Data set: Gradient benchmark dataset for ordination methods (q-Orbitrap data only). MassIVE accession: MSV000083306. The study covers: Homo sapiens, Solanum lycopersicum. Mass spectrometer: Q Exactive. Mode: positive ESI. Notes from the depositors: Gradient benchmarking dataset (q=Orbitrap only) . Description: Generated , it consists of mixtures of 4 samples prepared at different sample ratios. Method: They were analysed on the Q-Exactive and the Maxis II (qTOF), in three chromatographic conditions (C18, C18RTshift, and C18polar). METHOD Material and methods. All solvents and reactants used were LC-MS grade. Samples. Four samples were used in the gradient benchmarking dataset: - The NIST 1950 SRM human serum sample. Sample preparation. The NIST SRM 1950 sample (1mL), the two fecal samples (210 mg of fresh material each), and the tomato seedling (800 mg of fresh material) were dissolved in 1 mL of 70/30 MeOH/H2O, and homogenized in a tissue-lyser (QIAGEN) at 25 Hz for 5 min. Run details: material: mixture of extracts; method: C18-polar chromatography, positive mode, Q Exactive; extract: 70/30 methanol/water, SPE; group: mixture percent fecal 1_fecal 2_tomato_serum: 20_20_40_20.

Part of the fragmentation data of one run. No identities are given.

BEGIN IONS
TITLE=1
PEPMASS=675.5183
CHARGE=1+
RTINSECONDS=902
675.5201 999
375.2505 494
310.3103 90
125.0209 68
607.4344 56
291.1626 32
260.8815 30
431.0525 29
100.0158 27
END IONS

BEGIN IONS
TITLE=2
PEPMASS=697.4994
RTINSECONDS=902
697.5020 999
401.2663 445
319.2250 155
125.0208 51
417.2583 42
119.0850 35
419.2780 31
END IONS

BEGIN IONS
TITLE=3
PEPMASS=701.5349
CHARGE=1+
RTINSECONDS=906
701.5353 999
401.2660 536
641.5110 103
137.0594 66
500.6549 40
163.2107 36
186.8835 34
107.0139 31
91.9081 30
END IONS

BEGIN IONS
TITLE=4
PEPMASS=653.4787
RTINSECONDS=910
105.0699 999
653.4737 626
119.0856 297
317.2094 105
91.9073 57
END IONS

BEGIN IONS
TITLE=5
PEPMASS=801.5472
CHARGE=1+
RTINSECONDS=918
801.5480 999
523.3253 134
521.3066 126
519.2921 91
81.0702 86
97.0285 83
510.6685 69
95.0856 62
161.0321 57
300.7915 56
637.9363 55
197.8186 52
357.9630 51
91.9339 49
END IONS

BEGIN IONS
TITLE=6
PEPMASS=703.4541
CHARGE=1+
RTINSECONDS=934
703.4520 999
226.9508 183
90.9766 121
91.9018 75
158.9639 75
280.2194 70
END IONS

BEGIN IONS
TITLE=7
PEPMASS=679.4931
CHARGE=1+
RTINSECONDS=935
679.4850 999
401.2664 580
378.2707 153
511.2618 114
377.2677 100
327.0790 91
567.3209 85
125.0212 81
383.1416 72
493.2530 72
379.2711 71
495.2679 60
623.3842 57
399.2521 47
362.7409 37
381.1285 37
104.1130 35
439.2032 34
END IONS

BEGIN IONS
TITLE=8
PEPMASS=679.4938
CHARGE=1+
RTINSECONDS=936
679.4883 999
401.2660 464
378.2695 222
377.2663 153
125.0213 105
379.2732 102
511.2602 82
567.3233 78
327.0786 69
399.2505 58
113.0592 48
80.9642 37
200.0976 36
76.9206 32
END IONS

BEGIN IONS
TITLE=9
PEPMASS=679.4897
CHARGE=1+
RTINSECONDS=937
378.2722 999
401.2662 895
377.2657 842
399.2475 467
379.2717 430
327.0768 321
567.3263 298
125.0206 297
383.1370 265
461.4888 239
113.0594 224
479.1559 222
107.8647 217
91.9022 204
END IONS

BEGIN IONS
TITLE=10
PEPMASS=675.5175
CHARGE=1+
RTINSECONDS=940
675.5165 999
377.2660 339
321.2403 205
125.0209 92
573.4945 28
322.8600 25
360.7950 25
499.6697 22
257.0779 22
124.0100 21
81.0291 20
97.9107 20
336.9940 20
END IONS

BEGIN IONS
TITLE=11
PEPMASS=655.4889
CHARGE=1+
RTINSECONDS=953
655.4905 999
375.2516 283
401.2652 136
266.1756 40
314.6584 38
125.0209 36
105.1265 33
END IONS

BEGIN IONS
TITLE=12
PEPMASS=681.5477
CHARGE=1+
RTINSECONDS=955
681.5403 999
403.2820 197
119.0855 135
401.2682 54
348.3547 37
END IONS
